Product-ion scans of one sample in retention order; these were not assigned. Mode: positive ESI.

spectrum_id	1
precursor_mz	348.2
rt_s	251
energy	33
331.1 = 100
313.1 = 12
209.0 = 9
227.1 = 2

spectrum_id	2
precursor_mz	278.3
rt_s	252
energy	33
233.2 = 100
116.9 = 16
234.2 = 15
90.9 = 14
104.9 = 14
191.1 = 12
155.1 = 10
205.1 = 2

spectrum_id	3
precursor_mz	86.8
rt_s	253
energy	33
86.9 = 100
69.0 = 1

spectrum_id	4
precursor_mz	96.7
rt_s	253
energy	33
96.9 = 100
95.9 = 51

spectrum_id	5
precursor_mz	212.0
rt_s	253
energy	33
195.2 = 100

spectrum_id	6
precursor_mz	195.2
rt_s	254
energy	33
134.0 = 100
135.1 = 24
133.3 = 6

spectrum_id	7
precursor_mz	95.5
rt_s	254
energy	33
95.9 = 100
94.8 = 89

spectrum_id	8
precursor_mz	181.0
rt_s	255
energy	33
133.9 = 100
133.0 = 61
163.0 = 34
134.9 = 18
149.0 = 5
132.1 = 5
161.9 = 5
164.0 = 2

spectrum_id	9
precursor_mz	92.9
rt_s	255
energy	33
92.9 = 100
60.9 = 4
73.9 = 2
75.2 = 1
75.9 = 1

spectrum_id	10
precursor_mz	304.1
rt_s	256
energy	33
287.0 = 100
286.3 = 27
199.1 = 22
285.1 = 6
111.0 = 3

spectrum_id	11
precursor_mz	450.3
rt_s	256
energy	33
433.4 = 100

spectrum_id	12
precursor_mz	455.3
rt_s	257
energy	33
327.2 = 100
411.3 = 53
385.3 = 20
437.5 = 19
367.2 = 12
328.4 = 11
412.4 = 10
257.2 = 9
311.3 = 6
239.2 = 6
305.7 = 3
312.2 = 3
323.3 = 3
310.4 = 3
163.2 = 2
436.8 = 2
395.3 = 2

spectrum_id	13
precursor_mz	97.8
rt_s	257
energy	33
97.9 = 100
68.9 = 2
54.8 = 2

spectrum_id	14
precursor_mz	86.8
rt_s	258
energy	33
86.9 = 100
69.0 = 1

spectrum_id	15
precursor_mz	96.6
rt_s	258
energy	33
96.9 = 100
69.0 = 1

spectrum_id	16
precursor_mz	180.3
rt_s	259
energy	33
134.1 = 100
133.1 = 70
163.1 = 51
135.1 = 18
162.2 = 11
132.0 = 6
161.0 = 4
148.0 = 3

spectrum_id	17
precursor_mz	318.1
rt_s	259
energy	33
282.9 = 100
265.2 = 95
184.9 = 76
247.2 = 67
300.3 = 13
299.4 = 10
167.0 = 9
301.1 = 5
289.2 = 5
229.2 = 4
285.0 = 3
286.2 = 3
221.1 = 3
164.0 = 3
284.1 = 3
271.4 = 3
281.1 = 2
225.1 = 2

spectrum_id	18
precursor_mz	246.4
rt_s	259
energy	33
228.2 = 100
229.2 = 19
106.0 = 14
87.9 = 13
102.0 = 11
202.1 = 6

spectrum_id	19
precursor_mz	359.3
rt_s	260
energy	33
313.3 = 100
317.3 = 23
314.3 = 9
312.3 = 7
316.4 = 6
318.3 = 3

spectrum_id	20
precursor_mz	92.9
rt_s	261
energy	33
92.8 = 100
91.8 = 76

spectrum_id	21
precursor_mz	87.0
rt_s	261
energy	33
86.9 = 100
69.1 = 1

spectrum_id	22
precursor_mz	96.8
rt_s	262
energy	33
96.9 = 100
68.9 = 1

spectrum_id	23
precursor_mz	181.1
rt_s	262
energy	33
134.0 = 100
133.0 = 69
163.1 = 35
135.1 = 20
162.2 = 7
148.9 = 5
132.1 = 5
160.9 = 2
164.1 = 2

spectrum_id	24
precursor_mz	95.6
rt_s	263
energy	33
95.8 = 100
93.0 = 1

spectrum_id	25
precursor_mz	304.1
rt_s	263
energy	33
286.9 = 100
199.1 = 19
285.4 = 5
269.2 = 3

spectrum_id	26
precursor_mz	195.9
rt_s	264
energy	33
164.0 = 100
163.2 = 37
178.0 = 8
177.1 = 7
181.8 = 6
168.1 = 6
178.9 = 5
134.1 = 5
135.2 = 4
166.9 = 3

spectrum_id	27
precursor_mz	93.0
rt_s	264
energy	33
93.1 = 100
60.9 = 2

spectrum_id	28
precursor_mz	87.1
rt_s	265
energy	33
86.8 = 100
69.0 = 1
57.0 = 1
70.0 = 1

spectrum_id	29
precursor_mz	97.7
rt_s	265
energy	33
97.8 = 100
68.9 = 3
55.0 = 2

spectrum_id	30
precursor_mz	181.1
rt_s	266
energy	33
134.1 = 100
132.9 = 63
163.0 = 31
135.0 = 23
162.0 = 6
149.1 = 5
164.0 = 3
160.9 = 2

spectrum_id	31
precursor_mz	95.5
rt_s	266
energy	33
95.9 = 100
94.9 = 72

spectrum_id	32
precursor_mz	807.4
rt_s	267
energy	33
775.5 = 100
613.4 = 30
645.3 = 25
684.4 = 7
652.5 = 4

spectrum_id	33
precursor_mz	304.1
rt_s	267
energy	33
286.7 = 100
199.2 = 18
286.1 = 10
285.2 = 9

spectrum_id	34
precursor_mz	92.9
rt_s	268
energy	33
93.1 = 100
60.8 = 4
75.1 = 1

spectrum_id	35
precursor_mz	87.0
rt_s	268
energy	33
86.8 = 100
69.0 = 1
58.9 = 1
67.9 = 1
70.0 = 1

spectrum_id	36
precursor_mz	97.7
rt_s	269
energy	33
98.0 = 100
68.9 = 3
54.8 = 2

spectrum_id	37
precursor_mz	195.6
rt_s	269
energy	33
164.1 = 100
163.2 = 42
177.0 = 18
178.0 = 10
181.9 = 4
179.0 = 4
134.2 = 4
135.1 = 3
161.0 = 2

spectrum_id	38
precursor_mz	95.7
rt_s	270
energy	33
96.0 = 100
94.9 = 58

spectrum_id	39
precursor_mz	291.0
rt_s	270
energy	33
167.0 = 100
233.2 = 20
273.3 = 17
197.0 = 9
272.5 = 8
136.9 = 4
207.2 = 4
109.1 = 3
255.3 = 3
179.1 = 2
118.0 = 2

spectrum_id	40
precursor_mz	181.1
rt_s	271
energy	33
134.0 = 100
133.1 = 69
163.1 = 29
135.1 = 24
162.2 = 7
148.9 = 5
132.2 = 4
164.0 = 3
160.9 = 2

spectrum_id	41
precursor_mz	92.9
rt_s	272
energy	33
92.9 = 100
60.9 = 6
74.9 = 2
90.7 = 1
64.1 = 1

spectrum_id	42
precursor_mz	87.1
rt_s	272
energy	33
86.9 = 100
68.9 = 1

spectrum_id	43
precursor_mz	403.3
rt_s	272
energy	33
385.3 = 100
234.1 = 79
357.4 = 65
359.3 = 27
190.0 = 21
384.5 = 18
313.2 = 17
386.3 = 17
358.3 = 16
356.5 = 12
235.3 = 8
216.0 = 7
208.2 = 5
339.2 = 4
314.3 = 4
360.4 = 4
312.3 = 3

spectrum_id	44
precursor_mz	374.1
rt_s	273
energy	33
357.1 = 100
235.0 = 18
339.0 = 8
253.0 = 8

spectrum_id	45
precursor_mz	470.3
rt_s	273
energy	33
453.3 = 100

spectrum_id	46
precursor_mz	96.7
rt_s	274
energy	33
96.8 = 100
68.9 = 1

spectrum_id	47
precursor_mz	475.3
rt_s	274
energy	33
457.4 = 100
431.4 = 93
405.5 = 37
456.7 = 32
347.2 = 30
430.3 = 20
249.4 = 19
309.6 = 14
328.2 = 13
266.2 = 12
460.9 = 10
343.1 = 10
444.6 = 9
277.2 = 9
415.1 = 8
458.3 = 8
414.3 = 6
322.4 = 6

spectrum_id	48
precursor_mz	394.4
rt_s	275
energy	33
377.0 = 100
209.1 = 82
191.2 = 11

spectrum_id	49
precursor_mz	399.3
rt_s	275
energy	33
381.2 = 100
380.4 = 84
339.4 = 80
309.2 = 55
325.2 = 35
340.3 = 25
338.1 = 25
352.1 = 25
355.4 = 21
366.1 = 17
382.1 = 14
363.3 = 13
211.2 = 12
297.9 = 12
384.4 = 12
263.1 = 11
351.0 = 10
310.4 = 9

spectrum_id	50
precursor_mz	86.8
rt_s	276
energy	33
86.9 = 100
69.0 = 1

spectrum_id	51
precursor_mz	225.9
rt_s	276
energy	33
209.2 = 100

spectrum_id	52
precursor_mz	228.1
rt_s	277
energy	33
210.1 = 100
211.2 = 2

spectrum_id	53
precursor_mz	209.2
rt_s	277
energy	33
134.0 = 100
135.0 = 76
133.2 = 19
136.1 = 13

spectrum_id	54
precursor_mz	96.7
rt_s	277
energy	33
96.9 = 100
68.8 = 2
55.0 = 1

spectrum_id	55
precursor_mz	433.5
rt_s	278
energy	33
415.0 = 100
388.3 = 50
389.2 = 47
387.3 = 47
386.2 = 30
416.5 = 26
390.5 = 25
397.3 = 24
401.3 = 21
415.8 = 18
155.0 = 18
327.4 = 18
407.9 = 14
343.5 = 14
321.0 = 14
413.2 = 13
335.2 = 11
406.2 = 11

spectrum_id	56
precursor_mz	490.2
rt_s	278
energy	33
473.4 = 100

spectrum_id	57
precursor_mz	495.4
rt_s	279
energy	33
477.3 = 100
327.2 = 63
328.4 = 46
478.3 = 36
476.3 = 31
420.4 = 26
448.5 = 19
256.3 = 17
459.4 = 16
475.4 = 16
255.1 = 14
413.2 = 14
424.5 = 13
421.5 = 12
379.5 = 11
332.3 = 11
315.1 = 10
495.5 = 10

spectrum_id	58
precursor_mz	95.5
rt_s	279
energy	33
95.9 = 100
94.9 = 63

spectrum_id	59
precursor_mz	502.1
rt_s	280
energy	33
287.2 = 100
269.3 = 96
449.3 = 50
484.1 = 21
431.3 = 20
259.2 = 11
213.3 = 9
203.2 = 8
413.3 = 7
227.3 = 6
305.2 = 5
199.1 = 5
229.2 = 5
191.0 = 4
173.1 = 4
187.2 = 4
395.4 = 4
201.0 = 3

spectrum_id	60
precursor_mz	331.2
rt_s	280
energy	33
314.3 = 100
313.5 = 93
312.5 = 27
295.0 = 14
298.1 = 13
257.2 = 13
285.3 = 6
299.3 = 6
284.2 = 5
287.4 = 4
122.0 = 4
311.7 = 4
194.2 = 4
303.4 = 3
264.2 = 3
164.3 = 3
179.2 = 3
163.1 = 3

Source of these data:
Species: Nicotiana tabacum
Material: leaf
Method: LC-MS positive ion mode, Thermo LTQ
Strain: White Burley
Dataset: M-CMV infected Nicotiana tabacum
Accession: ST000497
